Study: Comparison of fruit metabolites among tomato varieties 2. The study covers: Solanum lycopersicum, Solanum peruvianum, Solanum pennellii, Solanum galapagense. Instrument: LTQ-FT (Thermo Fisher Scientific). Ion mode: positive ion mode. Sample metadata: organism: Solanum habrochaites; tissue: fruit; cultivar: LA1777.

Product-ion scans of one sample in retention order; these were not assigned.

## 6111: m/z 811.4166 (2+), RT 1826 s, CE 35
above 40% of base peak:
680.393 / 736.905
10-40%:
666.571 / 723.079 / 788.532 / 1165.524
below 10%:
665.948 / 737.941 / 793.917 / 1065.428 / 1066.460 / 1164.467 / 1166.500 / 1222.549

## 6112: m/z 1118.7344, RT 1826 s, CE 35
above 40% of base peak:
858.657
10-40%:
665.450 / 762.433 / 987.558 / 1082.387

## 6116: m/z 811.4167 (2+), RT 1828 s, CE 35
above 40% of base peak:
680.239 / 736.770
10-40%:
680.971 / 722.718 / 737.376 / 788.487 / 1165.505
below 10%:
665.667 / 666.393 / 667.064 / 723.565 / 728.113 / 738.014 / 793.485 / 794.224 / 994.476 / 995.567 / 1065.466 / 1066.484 / 1164.497 / 1166.555 / 1221.407 / 1222.513

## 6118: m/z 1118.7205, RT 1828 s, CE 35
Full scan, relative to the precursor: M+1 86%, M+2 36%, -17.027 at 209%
above 40% of base peak:
467.369 / 682.466 / 970.164
10-40%:
1100.719

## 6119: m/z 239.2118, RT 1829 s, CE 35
above 40% of base peak:
132.995 / 203.122 / 208.236 / 221.149
10-40%:
87.914 / 131.091 / 147.064 / 151.175 / 161.166 / 163.139 / 167.979 / 181.158 / 193.016 / 195.076 / 204.243 / 211.244 / 215.990 / 224.263
below 10%:
121.012 / 164.892 / 166.127 / 169.184 / 174.980 / 178.064 / 193.933 / 202.134 / 206.206 / 222.946

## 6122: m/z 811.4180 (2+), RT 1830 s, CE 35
above 40% of base peak:
680.211 / 736.767
10-40%:
666.388 / 680.904 / 722.815 / 737.451 / 788.565 / 1165.460
below 10%:
667.038 / 728.143 / 793.298 / 794.000 / 802.171 / 1065.456 / 1066.434 / 1164.479 / 1166.532 / 1221.405 / 1222.511 / 1223.614

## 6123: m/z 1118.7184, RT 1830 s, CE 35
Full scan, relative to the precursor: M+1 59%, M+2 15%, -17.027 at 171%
above 40% of base peak:
487.288 / 881.053 / 1086.238
10-40%:
944.355

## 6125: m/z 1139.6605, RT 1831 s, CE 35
above 40% of base peak:
1081.531
10-40%:
1121.559
below 10%:
1010.590 / 1053.496 / 1082.607

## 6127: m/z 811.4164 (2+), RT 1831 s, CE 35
above 40% of base peak:
680.194 / 736.776
10-40%:
666.262 / 680.984 / 722.815 / 737.494 / 788.532 / 793.630 / 1165.506
below 10%:
666.975 / 723.592 / 728.104 / 794.471 / 802.053 / 1065.423 / 1066.448 / 1164.457 / 1166.529 / 1222.510

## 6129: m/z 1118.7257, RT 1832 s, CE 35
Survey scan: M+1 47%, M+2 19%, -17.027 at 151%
above 40% of base peak:
1068.993 / 1100.742
10-40%:
501.214 / 665.184 / 916.341 / 956.401 / 1040.351 / 1086.938

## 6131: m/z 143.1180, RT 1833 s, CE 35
above 40% of base peak:
125.090
below 10%:
97.044 / 102.041 / 115.049 / 134.147

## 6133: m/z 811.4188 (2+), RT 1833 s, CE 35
above 40% of base peak:
680.369 / 736.763
10-40%:
666.439 / 722.820 / 737.487 / 788.512 / 793.597 / 1164.460 / 1165.518
below 10%:
681.338 / 727.904 / 802.048 / 995.390 / 1065.390 / 1066.421 / 1166.575 / 1222.456

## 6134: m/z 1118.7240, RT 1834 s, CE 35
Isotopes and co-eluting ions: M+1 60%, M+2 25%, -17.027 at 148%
above 40% of base peak:
645.233 / 786.898 / 837.058 / 857.652 / 1040.478
10-40%:
633.431 / 635.786 / 1010.781 / 1100.364
below 10%:
429.365 / 779.343

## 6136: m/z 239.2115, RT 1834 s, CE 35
above 40% of base peak:
221.032
10-40%:
133.067 / 161.158 / 203.145 / 208.095 / 222.096
below 10%:
86.935 / 89.071 / 109.058 / 131.132 / 153.934 / 167.114 / 171.113 / 174.058 / 180.214 / 181.015 / 194.117 / 198.938 / 202.184 / 206.926 / 215.840 / 230.094 / 231.770

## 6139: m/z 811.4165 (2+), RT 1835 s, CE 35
above 40% of base peak:
680.215 / 736.780
10-40%:
666.210 / 681.007 / 722.814 / 737.584 / 788.447 / 1165.471
below 10%:
308.202 / 666.923 / 723.591 / 728.129 / 793.832 / 794.473 / 802.246 / 1065.497 / 1066.449 / 1164.462 / 1166.442 / 1222.556 / 1223.513

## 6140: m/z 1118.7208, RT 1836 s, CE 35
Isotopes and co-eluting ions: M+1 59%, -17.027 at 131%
above 40% of base peak:
551.614 / 667.403 / 875.907 / 946.461 / 1032.305
10-40%:
697.616 / 776.316 / 857.837 / 893.950 / 909.692 / 922.721 / 956.461 / 1086.743

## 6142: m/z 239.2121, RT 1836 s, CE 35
above 40% of base peak:
208.130 / 221.210
10-40%:
133.077 / 194.971 / 198.032 / 203.246
below 10%:
81.010 / 89.038 / 123.139 / 127.058 / 130.869 / 143.057 / 151.109 / 160.190 / 161.097 / 162.976 / 165.017 / 177.065 / 179.093 / 193.183 / 196.988 / 211.171 / 212.152 / 229.912

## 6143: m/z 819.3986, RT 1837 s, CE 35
above 40% of base peak:
680.438 / 736.740 / 778.262 / 787.017
10-40%:
679.675 / 737.390 / 745.021 / 801.479
below 10%:
455.346 / 472.294 / 642.336 / 666.108 / 681.357 / 688.099 / 722.800 / 723.438 / 728.186 / 731.014 / 738.043 / 765.027 / 779.079 / 787.982 / 796.447 / 802.483 / 808.235 / 809.699

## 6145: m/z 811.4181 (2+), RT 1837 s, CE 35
above 40% of base peak:
680.213 / 737.071
10-40%:
666.194 / 681.017 / 722.790 / 736.436 / 788.493 / 793.653 / 1165.492
below 10%:
666.974 / 728.167 / 794.461 / 802.166 / 995.361 / 1065.483 / 1066.430 / 1164.489 / 1166.461 / 1221.504 / 1222.536

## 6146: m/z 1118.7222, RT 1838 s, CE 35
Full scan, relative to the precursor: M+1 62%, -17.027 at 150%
above 40% of base peak:
665.755 / 1054.536 / 1068.565 / 1082.554 / 1100.190

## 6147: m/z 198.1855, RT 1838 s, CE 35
above 40% of base peak:
83.113 / 93.039 / 111.019
10-40%:
71.097 / 78.990 / 85.099 / 109.043 / 135.176 / 180.222
below 10%:
87.978 / 142.116 / 181.215

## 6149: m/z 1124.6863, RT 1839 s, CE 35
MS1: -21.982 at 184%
above 40% of base peak:
1066.642
10-40%:
1065.859 / 1106.537
below 10%:
995.575 / 1038.795 / 1067.598

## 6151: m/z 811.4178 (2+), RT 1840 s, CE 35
above 40% of base peak:
680.657 / 736.789 / 737.480
10-40%:
666.294 / 679.891 / 723.070 / 728.299 / 788.632 / 1165.467
below 10%:
667.065 / 793.329 / 794.031 / 994.389 / 995.484 / 1065.405 / 1066.459 / 1164.461 / 1166.479 / 1221.483 / 1222.491

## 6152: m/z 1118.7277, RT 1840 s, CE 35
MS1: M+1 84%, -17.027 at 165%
above 40% of base peak:
685.653 / 893.301

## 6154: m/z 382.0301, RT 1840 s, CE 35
above 40% of base peak:
314.048
10-40%:
313.283

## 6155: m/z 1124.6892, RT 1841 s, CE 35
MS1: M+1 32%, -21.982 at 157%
above 40% of base peak:
1066.583
10-40%:
1065.842 / 1106.599
below 10%:
995.526 / 1038.580 / 1067.705 / 1096.559

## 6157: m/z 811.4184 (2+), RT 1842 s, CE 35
above 40% of base peak:
736.907
10-40%:
666.151 / 680.240 / 680.971 / 788.477
below 10%:
666.959 / 722.418 / 723.077 / 728.109 / 737.946 / 793.667 / 995.401 / 1065.500 / 1066.479 / 1164.658 / 1165.539 / 1166.499 / 1222.535

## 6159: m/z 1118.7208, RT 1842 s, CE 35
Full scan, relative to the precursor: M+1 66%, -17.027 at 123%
above 40% of base peak:
1100.251
10-40%:
388.299 / 436.972 / 679.485 / 760.668 / 956.286 / 1052.386 / 1072.549

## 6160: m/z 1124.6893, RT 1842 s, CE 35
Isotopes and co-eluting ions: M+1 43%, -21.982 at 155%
above 40% of base peak:
1066.515
10-40%:
1106.631
below 10%:
995.593 / 1038.424 / 1067.607 / 1096.539 / 1105.991

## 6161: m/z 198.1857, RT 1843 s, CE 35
above 40% of base peak:
81.088 / 93.060 / 107.120 / 111.135
10-40%:
67.083 / 79.011 / 100.122 / 109.149 / 114.027 / 125.104 / 156.174 / 163.118 / 180.115
below 10%:
82.081 / 85.041 / 98.129 / 99.118 / 126.032 / 137.086 / 138.173 / 140.104 / 142.184 / 144.835 / 170.165 / 181.159

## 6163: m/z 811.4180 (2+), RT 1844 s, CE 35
above 40% of base peak:
680.243 / 737.043
10-40%:
666.147 / 681.009 / 736.323 / 788.292 / 1165.559
below 10%:
666.951 / 722.727 / 723.547 / 728.179 / 789.105 / 793.668 / 794.479 / 802.133 / 995.493 / 1065.435 / 1066.479 / 1164.614 / 1166.554 / 1222.558 / 1223.661

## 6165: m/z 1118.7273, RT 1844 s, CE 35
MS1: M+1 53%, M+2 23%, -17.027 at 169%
above 40% of base peak:
502.319 / 748.148 / 782.083 / 956.623 / 1100.563
10-40%:
871.313 / 942.226 / 984.833 / 1008.690 / 1072.191

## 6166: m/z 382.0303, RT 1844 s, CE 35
above 40% of base peak:
313.989

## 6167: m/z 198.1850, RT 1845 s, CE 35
above 40% of base peak:
69.024 / 81.079 / 83.087 / 93.103 / 95.080 / 97.130 / 107.111 / 121.157
10-40%:
67.079 / 72.032 / 79.000 / 109.115 / 111.058 / 125.077 / 128.164 / 135.175 / 156.148 / 163.199 / 180.171
below 10%:
82.046 / 105.063 / 123.996 / 137.113 / 142.166 / 151.931 / 154.157 / 181.144

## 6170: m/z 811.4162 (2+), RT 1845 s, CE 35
above 40% of base peak:
680.347 / 736.751
10-40%:
666.525 / 722.911 / 737.408 / 788.573 / 1164.473 / 1165.538
below 10%:
681.409 / 728.025 / 738.043 / 793.262 / 793.971 / 802.085 / 994.352 / 995.467 / 1065.426 / 1066.443 / 1166.656 / 1221.411 / 1222.544 / 1223.648

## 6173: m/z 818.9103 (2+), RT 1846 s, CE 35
above 40% of base peak:
680.073 / 736.518 / 778.025 / 786.338 / 786.992 / 1164.481
10-40%:
472.299 / 666.106 / 722.557 / 737.497 / 744.487 / 778.917 / 801.266 / 994.450 / 1065.409 / 1066.319 / 1165.486 / 1221.484 / 1222.587
below 10%:
571.243 / 681.094 / 688.036 / 727.804 / 808.415 / 809.447 / 1136.422 / 1358.616 / 1359.596

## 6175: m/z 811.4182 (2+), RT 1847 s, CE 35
above 40% of base peak:
736.956
10-40%:
666.195 / 680.244 / 680.956 / 723.006 / 788.341 / 793.697 / 1165.482
below 10%:
666.922 / 728.444 / 737.995 / 789.157 / 1066.499 / 1164.655 / 1166.397 / 1221.817 / 1222.576

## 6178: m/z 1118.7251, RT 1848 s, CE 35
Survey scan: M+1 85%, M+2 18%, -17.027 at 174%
above 40% of base peak:
1086.353 / 1100.272
10-40%:
656.198 / 684.904 / 890.519 / 1005.723

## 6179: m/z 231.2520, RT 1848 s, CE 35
above 40% of base peak:
213.227

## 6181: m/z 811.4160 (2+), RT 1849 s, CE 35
above 40% of base peak:
680.240 / 736.882
10-40%:
666.535 / 680.977 / 722.964 / 788.338 / 1165.543
below 10%:
665.912 / 727.994 / 737.966 / 789.155 / 793.303 / 793.990 / 802.155 / 1065.487 / 1066.476 / 1164.484 / 1166.512 / 1221.636 / 1222.576

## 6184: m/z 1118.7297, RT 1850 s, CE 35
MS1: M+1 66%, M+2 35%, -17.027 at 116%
above 40% of base peak:
343.418 / 648.714 / 807.401 / 1056.456 / 1072.340 / 1086.208 / 1090.692
10-40%:
479.231 / 793.006 / 988.194

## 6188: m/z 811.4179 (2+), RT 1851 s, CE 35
above 40% of base peak:
736.917
10-40%:
680.232 / 680.942 / 722.773 / 788.243 / 1165.515
below 10%:
666.201 / 666.934 / 723.489 / 728.014 / 737.918 / 789.040 / 793.156 / 793.855 / 802.130 / 995.519 / 1065.424 / 1066.452 / 1164.479 / 1166.456 / 1221.504 / 1222.545

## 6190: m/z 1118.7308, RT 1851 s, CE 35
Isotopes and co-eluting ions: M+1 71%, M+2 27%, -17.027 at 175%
above 40% of base peak:
884.257 / 917.594 / 956.750 / 1048.352 / 1072.428 / 1100.550
10-40%:
576.588 / 610.116 / 666.411 / 702.218 / 792.279 / 908.552 / 1045.952 / 1101.440

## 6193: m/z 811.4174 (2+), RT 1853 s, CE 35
above 40% of base peak:
680.249 / 736.791
10-40%:
666.202 / 680.988 / 722.857 / 737.489 / 788.279 / 1165.486
below 10%:
308.279 / 666.924 / 671.635 / 723.616 / 728.048 / 780.150 / 788.995 / 793.497 / 794.277 / 802.185 / 995.415 / 1065.470 / 1066.524 / 1067.695 / 1164.481 / 1166.475 / 1222.574 / 1223.576

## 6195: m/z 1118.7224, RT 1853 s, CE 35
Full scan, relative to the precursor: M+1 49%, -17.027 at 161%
above 40% of base peak:
780.371 / 890.345 / 956.453 / 1046.837 / 1071.718 / 1086.530
10-40%:
620.395 / 1073.441 / 1074.366

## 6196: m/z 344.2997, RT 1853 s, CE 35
above 40% of base peak:
276.050 / 326.207
10-40%:
303.032
below 10%:
270.890 / 279.200 / 279.995 / 286.195 / 300.102 / 301.962 / 316.230 / 320.378 / 327.155 / 330.295 / 335.259

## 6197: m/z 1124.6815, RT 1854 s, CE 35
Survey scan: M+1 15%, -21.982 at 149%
above 40% of base peak:
1066.586
10-40%:
1065.653 / 1106.640
below 10%:
995.575 / 1038.586 / 1067.609 / 1096.639 / 1105.732

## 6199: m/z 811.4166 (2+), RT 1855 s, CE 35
above 40% of base peak:
680.272 / 736.773
10-40%:
666.134 / 681.055 / 722.765 / 737.573 / 788.330 / 1165.468
below 10%:
308.290 / 666.884 / 723.483 / 727.998 / 788.983 / 793.713 / 802.050 / 995.541 / 1065.473 / 1066.471 / 1164.424 / 1166.366 / 1221.469 / 1222.595

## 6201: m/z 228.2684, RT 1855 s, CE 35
above 40% of base peak:
85.122 / 193.107 / 211.165
10-40%:
102.096 / 130.155 / 158.094 / 175.201 / 186.985 / 219.161
below 10%:
150.136 / 155.201 / 200.014 / 212.027

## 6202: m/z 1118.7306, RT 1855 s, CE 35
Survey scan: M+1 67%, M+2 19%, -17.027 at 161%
above 40% of base peak:
827.407 / 923.675
10-40%:
829.149 / 989.506 / 1100.415 / 1101.299

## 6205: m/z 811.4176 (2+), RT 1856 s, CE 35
above 40% of base peak:
680.489 / 736.937
10-40%:
788.313 / 1165.541
below 10%:
666.171 / 666.949 / 679.862 / 722.738 / 723.393 / 728.361 / 789.049 / 793.547 / 802.189 / 995.424 / 1065.487 / 1066.460 / 1164.482 / 1166.480 / 1222.590
